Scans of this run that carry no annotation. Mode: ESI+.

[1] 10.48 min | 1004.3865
Ion m/z	922.307	1004.401	919.283	919.316	919.247	102.127	960.280	922.362	923.296	612.909	987.604	634.844	613.875	960.311
I(rel)	1.000	0.286	0.116	0.055	0.049	0.038	0.034	0.033	0.022	0.018	0.017	0.014	0.014	0.011

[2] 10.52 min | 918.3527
Ion m/z	918.348	613.890	614.897	612.885	611.908	915.420	615.896
I(rel)	1.000	0.793	0.146	0.138	0.016	0.012	0.009

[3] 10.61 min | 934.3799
Ion m/z	934.378	629.920	613.890	899.756	917.734	827.656	917.787	614.896	630.921	827.682	628.909	857.692	749.420	857.736	630.938	612.865	612.894	575.362	916.879	645.936	650.652	917.527	693.359	678.661	597.868	575.391	628.937	899.554	875.708	874.172	874.276	874.451	857.655	821.484	637.276
I(rel)	1.000	0.408	0.192	0.087	0.060	0.055	0.049	0.027	0.027	0.027	0.024	0.023	0.022	0.019	0.016	0.016	0.014	0.013	0.013	0.013	0.011	0.010	0.010	0.009	0.009	0.008	0.008	0.007	0.007	0.007	0.007	0.007	0.007	0.007	0.006

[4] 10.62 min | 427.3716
Ion m/z	427.377	185.119	139.113	241.062	383.193	105.026	368.059	366.990	337.869	185.107	344.980	149.014	307.045	288.877	101.110	59.063	386.178	383.178	121.103	323.063	302.149	262.967	105.032	97.098	262.982	173.137
I(rel)	1.000	0.560	0.440	0.369	0.332	0.304	0.195	0.195	0.187	0.185	0.181	0.155	0.134	0.130	0.128	0.117	0.100	0.100	0.093	0.091	0.089	0.083	0.070	0.050	0.041	0.034

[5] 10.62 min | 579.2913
Ion m/z	301.140	579.290
I(rel)	1.000	0.169

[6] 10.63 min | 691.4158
Ion m/z	413.265	691.415	301.140
I(rel)	1.000	0.327	0.317

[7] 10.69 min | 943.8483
Ion m/z	640.915	639.911	642.925	607.866	641.930	609.859	644.954	611.886	861.761	639.877	643.937	610.889	643.952	641.908	641.881	612.860	608.880	59.065	858.757	610.849	925.771	921.811	884.068	883.841	883.896	644.922	613.879	608.857	607.837	908.143	839.070	355.074	641.956	611.858	611.905	610.911
I(rel)	1.000	0.970	0.830	0.516	0.396	0.379	0.344	0.306	0.303	0.298	0.277	0.270	0.254	0.224	0.209	0.204	0.204	0.179	0.173	0.146	0.108	0.107	0.105	0.105	0.105	0.090	0.088	0.087	0.087	0.071	0.068	0.067	0.060	0.058	0.058	0.058

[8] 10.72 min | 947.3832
Ion m/z	947.391	642.924	643.952	644.940	643.919	611.873	610.870	612.888	645.939	644.954	641.916	929.885	611.901	887.962	613.892	645.968	612.906	609.864	929.986	930.942	944.237	612.867	761.951	612.848	301.132	175.110	911.549	888.822
I(rel)	1.000	0.164	0.109	0.103	0.085	0.057	0.053	0.045	0.043	0.038	0.031	0.028	0.027	0.024	0.023	0.017	0.017	0.017	0.017	0.017	0.013	0.012	0.011	0.010	0.009	0.009	0.008	0.008

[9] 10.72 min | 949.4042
Ion m/z	644.941	645.944	612.886	613.887	611.869	614.901	614.865	643.948
I(rel)	1.000	0.527	0.507	0.279	0.061	0.027	0.025	0.023

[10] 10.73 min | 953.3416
Ion m/z	953.351	846.537	876.599	622.290	648.954	846.567	906.645	936.707	893.689	876.575	845.530	621.302	864.528	857.752	917.521	622.264	846.594	615.911	647.940	646.958	646.926	893.950	849.202	936.676	645.957	664.911	893.446	893.577	831.118	372.102	936.645	648.915	635.605	622.321
I(rel)	1.000	0.104	0.047	0.037	0.033	0.032	0.031	0.028	0.021	0.020	0.020	0.020	0.018	0.018	0.016	0.016	0.015	0.013	0.013	0.013	0.010	0.009	0.009	0.008	0.008	0.007	0.007	0.007	0.007	0.006	0.006	0.006	0.006	0.006

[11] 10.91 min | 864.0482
Ion m/z	579.521	800.822	744.633	550.467	576.506
I(rel)	1.000	0.881	0.850	0.487	0.249

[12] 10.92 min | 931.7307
Ion m/z	931.729	871.771	873.784	872.774	913.926	601.508	632.560	604.529	602.523	928.763	630.544
I(rel)	1.000	0.302	0.198	0.077	0.021	0.013	0.012	0.008	0.008	0.007	0.006

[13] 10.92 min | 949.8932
Ion m/z	949.897	871.766	100.113	101.108	580.550	579.541	645.954	889.757	581.540	580.514	613.870	411.356	914.872	889.710	581.509	580.580
I(rel)	1.000	0.047	0.042	0.033	0.028	0.027	0.020	0.019	0.017	0.017	0.016	0.010	0.010	0.009	0.006	0.006

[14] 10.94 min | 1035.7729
Ion m/z	871.767	1035.766	579.536	1018.744	1002.787	975.760	986.758	975.726	873.724	580.524	976.229	873.770	479.235	975.707	601.517	1018.791	731.479
I(rel)	1.000	0.554	0.163	0.136	0.106	0.060	0.039	0.034	0.025	0.024	0.023	0.022	0.022	0.021	0.018	0.016	0.014

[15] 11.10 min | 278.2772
Ion m/z	149.022	205.086	158.012	98.976	121.028	218.069	218.034
I(rel)	1.000	0.244	0.220	0.110	0.032	0.024	0.013

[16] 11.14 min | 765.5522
Ion m/z	580.538	748.773	102.128	579.520	239.235	580.494	487.219	240.236	328.288	661.859	88.114
I(rel)	1.000	0.684	0.203	0.171	0.106	0.095	0.031	0.029	0.026	0.024	0.022

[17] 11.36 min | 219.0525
Ion m/z	98.976	159.032	158.995	203.140	54.987	141.050	177.064	121.101	99.976	177.985	200.929	158.005	145.100	71.953	201.058	161.092	160.118	100.040	177.052	170.123	91.056	160.045
I(rel)	1.000	0.495	0.150	0.084	0.055	0.044	0.043	0.042	0.040	0.031	0.025	0.024	0.023	0.020	0.020	0.014	0.014	0.014	0.012	0.011	0.010	0.010

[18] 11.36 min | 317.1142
Ion m/z	317.115	256.964	102.090	299.199	258.250	128.954	299.161	88.114	235.134	213.041	102.126	196.926	80.949	300.164	300.299	299.255	283.027	258.270	239.095	197.100	196.993	98.976	156.923	256.989	197.087
I(rel)	1.000	0.100	0.038	0.030	0.023	0.017	0.015	0.014	0.013	0.013	0.012	0.012	0.012	0.011	0.011	0.011	0.011	0.010	0.010	0.009	0.009	0.009	0.008	0.007	0.006

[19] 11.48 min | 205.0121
Ion m/z	149.023	188.070	205.013	146.059	118.065	121.028	163.968	144.081	169.967	143.074	93.034	65.040	170.967	115.055	122.942	127.955	132.080	117.057	159.092	186.993	142.065	187.995	170.060	91.054	128.957	130.066
I(rel)	1.000	0.217	0.203	0.122	0.078	0.066	0.064	0.037	0.027	0.025	0.024	0.024	0.023	0.023	0.021	0.019	0.018	0.017	0.017	0.016	0.014	0.014	0.013	0.011	0.010	0.010

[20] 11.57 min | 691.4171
Ion m/z	413.266	691.414	301.141
I(rel)	1.000	0.346	0.314

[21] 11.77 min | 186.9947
Ion m/z	104.993	169.966	186.994	127.955	145.097	145.963	169.085	123.080	88.022	113.975	54.941	88.112	113.946	85.946	110.952	151.075	95.086	55.056	60.082	79.055	83.087	81.072	141.090	97.993	127.122	170.117	67.934	67.056	103.954	168.983	127.082	105.031	127.089
I(rel)	1.000	0.822	0.803	0.530	0.228	0.221	0.148	0.095	0.092	0.090	0.082	0.079	0.072	0.055	0.038	0.031	0.027	0.025	0.025	0.024	0.023	0.022	0.022	0.022	0.021	0.020	0.018	0.018	0.018	0.016	0.016	0.013	0.012

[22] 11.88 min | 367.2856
Ion m/z	88.113	89.116	322.309	280.093	301.141
I(rel)	1.000	0.351	0.024	0.012	0.011

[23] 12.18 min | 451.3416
Ion m/z	451.347	59.063	301.141	102.128	60.064	356.937	219.082	391.112	173.078	392.108	350.346	415.192	390.976	60.082	373.970	149.023	346.998	331.016	393.270	368.226	254.902	390.922	308.981	415.175	391.190	291.049	391.016	391.043	261.969	347.039	434.248	433.239	393.128	369.198	88.110	347.031
I(rel)	1.000	0.236	0.136	0.091	0.086	0.081	0.073	0.058	0.053	0.052	0.045	0.042	0.037	0.033	0.028	0.027	0.024	0.024	0.023	0.022	0.021	0.020	0.018	0.018	0.017	0.015	0.014	0.014	0.014	0.014	0.012	0.012	0.012	0.011	0.011	0.011

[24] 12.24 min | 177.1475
Ion m/z	59.051	98.975	149.022	101.096	119.026	70.068	134.095	159.137	160.066	158.998	160.106	148.110	159.033	72.076	119.125	159.097	142.059	131.087	121.028	117.097	118.073	117.072	160.094	136.079	136.066	103.095	162.116	54.987	115.052	91.055	161.103	71.052	146.080	135.967	132.086	55.056
I(rel)	1.000	0.285	0.256	0.241	0.238	0.140	0.131	0.099	0.082	0.078	0.073	0.062	0.057	0.056	0.043	0.036	0.036	0.033	0.032	0.031	0.027	0.025	0.024	0.024	0.024	0.023	0.022	0.021	0.019	0.017	0.015	0.015	0.014	0.013	0.013	0.013

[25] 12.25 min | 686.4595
Ion m/z	391.284	279.159	149.023	205.083	167.033	408.308	113.132	669.474	440.376	523.472	261.154	296.182	469.402	213.117	431.088	669.378	669.415	429.103	669.539	627.057	355.066	71.087	441.352	267.000	390.055	626.921	612.295
I(rel)	1.000	0.354	0.328	0.114	0.072	0.058	0.035	0.031	0.023	0.020	0.020	0.019	0.018	0.018	0.017	0.017	0.017	0.014	0.014	0.013	0.013	0.012	0.011	0.011	0.011	0.010	0.010

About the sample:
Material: lipid standards
Run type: standard
Method: QTOF positive mode
Title: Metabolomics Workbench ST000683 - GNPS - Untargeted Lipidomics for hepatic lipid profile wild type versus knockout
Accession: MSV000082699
